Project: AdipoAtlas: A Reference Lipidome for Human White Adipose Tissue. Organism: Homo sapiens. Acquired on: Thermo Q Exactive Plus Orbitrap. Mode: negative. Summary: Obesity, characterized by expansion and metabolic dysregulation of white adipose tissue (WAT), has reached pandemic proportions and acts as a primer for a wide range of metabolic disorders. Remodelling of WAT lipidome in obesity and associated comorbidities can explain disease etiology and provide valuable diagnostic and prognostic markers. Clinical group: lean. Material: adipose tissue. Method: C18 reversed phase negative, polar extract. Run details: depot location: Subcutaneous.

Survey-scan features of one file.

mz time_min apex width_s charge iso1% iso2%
132.868 0.50 3.7e6 2 - - -
146.938 0.51 6.1e7 2 1 2 1
190.928 0.51 5.1e7 2 1 3 1
336.859 0.51 4.1e7 2 1 3 5
102.949 0.51 2.5e7 2 1 1 -
308.864 0.51 1.1e7 3 1 4 5
482.789 0.51 5.9e6 2 1 10 17
307.856 0.51 5.1e6 3 1 3 5
334.863 0.51 5.0e6 2 1 5 5
144.943 0.51 4.0e6 2 - - -
188.933 0.51 3.1e6 3 1 3 8
335.862 0.51 2.9e6 3 - - -
408.788 0.51 2.3e6 3 1 6 13
326.830 0.51 2.3e6 5 1 4 30
262.858 0.51 2.1e6 3 1 4 -
145.942 0.51 1.8e6 3 1 3 50
189.931 0.51 1.6e6 3 1 12 82
353.849 0.51 1.5e6 2 - - -
231.931 0.51 1.5e6 3 1 3 33
100.953 0.51 1.4e6 2 - - -
306.868 0.51 1.3e6 3 - - -
102.949 0.52 1.6e7 2 1 2 -
235.926 0.52 7.5e6 5 1 5 2
206.973 0.52 4.8e6 3 1 5 2
554.718 0.52 2.9e6 3 1 15 19
249.978 0.52 2.3e6 5 1 7 -
178.978 0.57 6.0e6 8 - - -
132.868 0.58 2.2e6 4 - - -
132.868 0.61 2.2e6 8 - - -
178.978 0.67 4.5e6 14 - - -
146.938 0.80 1.7e6 3 - - -
174.956 0.85 2.0e6 5 - - -
132.868 0.86 3.5e6 11 - - -
134.865 0.88 3.0e6 13 - - -
132.868 0.91 3.4e6 13 - - -
102.957 0.91 2.1e6 2 - - -
112.986 0.93 3.3e7 3 - - -
104.954 0.96 3.3e6 3 - - -
228.903 0.96 1.3e6 4 - - -
134.866 0.96 1.2e6 11 - - -
112.985 0.97 6.1e7 5 1 2 1
306.919 0.97 7.5e6 5 1 4 30
238.932 0.97 6.8e6 5 1 3 30
374.906 0.97 4.5e6 5 1 6 30
442.894 0.97 4.1e6 5 1 6 30
156.963 0.97 4.0e6 6 1 3 8
510.881 0.97 3.2e6 4 1 8 30
578.869 0.97 2.3e6 4 1 9 31
296.890 0.97 2.1e6 4 - - -
129.976 0.97 1.6e6 6 - - -
170.944 0.97 1.3e6 5 - - -
298.887 0.97 1.3e6 4 1 4 20
364.877 0.97 1.2e6 4 1 5 70
432.865 0.97 1.2e6 3 1 7 53
248.960 0.98 2.1e7 5 1 4 2
316.948 0.98 1.6e7 6 1 6 2
384.935 0.98 9.4e6 6 1 7 3
180.973 0.98 7.9e6 6 1 4 1
452.923 0.98 7.4e6 5 1 9 3
520.910 0.98 4.9e6 5 1 10 3
588.898 0.98 3.2e6 5 1 11 5
656.885 0.98 1.3e6 7 1 14 5
102.957 0.98 8.4e6 3 1 1 1
113.989 0.99 1.3e6 2 - - -
112.986 1.03 4.0e7 3 - - -
212.075 1.03 1.7e6 125 - - -
112.986 1.05 2.8e7 2 - - -
173.082 1.10 1.2e6 13 1 9 -
145.087 1.29 1.7e6 8 - - -
178.978 1.34 2.6e6 12 - - -
242.176 1.34 1.8e6 10 - - -
116.928 1.34 1.5e6 10 - - -
203.065 1.41 4.3e6 8 1 12 4
116.928 1.41 1.6e6 5 - - -
116.928 1.56 1.8e6 7 - - -
221.082 1.56 1.3e6 13 - - -
116.928 1.62 1.7e6 6 - - -
178.978 1.63 3.0e6 19 - - -
206.973 1.63 1.6e6 56 - - -
116.928 1.71 1.6e6 17 - - -
178.978 1.85 2.3e6 7 - - -
178.978 1.98 2.3e6 5 - - -
116.928 1.99 1.4e6 3 - - -
361.163 2.16 1.2e6 13 1 21 -
293.176 2.17 1.7e7 12 1 18 1
178.978 2.32 2.3e6 10 - - -
239.129 2.32 1.6e6 12 1 14 1
132.868 2.35 1.3e6 27 - - -
206.973 2.38 1.3e6 84 - - -
178.978 2.45 2.3e6 9 - - -
132.868 2.45 1.3e6 8 - - -
132.868 2.54 1.2e6 5 - - -
178.978 2.58 2.2e6 2 - - -
132.868 2.66 1.2e6 4 - - -
112.986 2.70 1.3e6 14 - - -
178.978 2.71 2.0e6 4 - - -
132.868 2.73 1.3e6 4 - - -
178.978 2.77 2.1e6 24 - - -
265.148 2.91 7.5e6 13 1 12 1
112.986 3.00 1.3e6 3 - - -
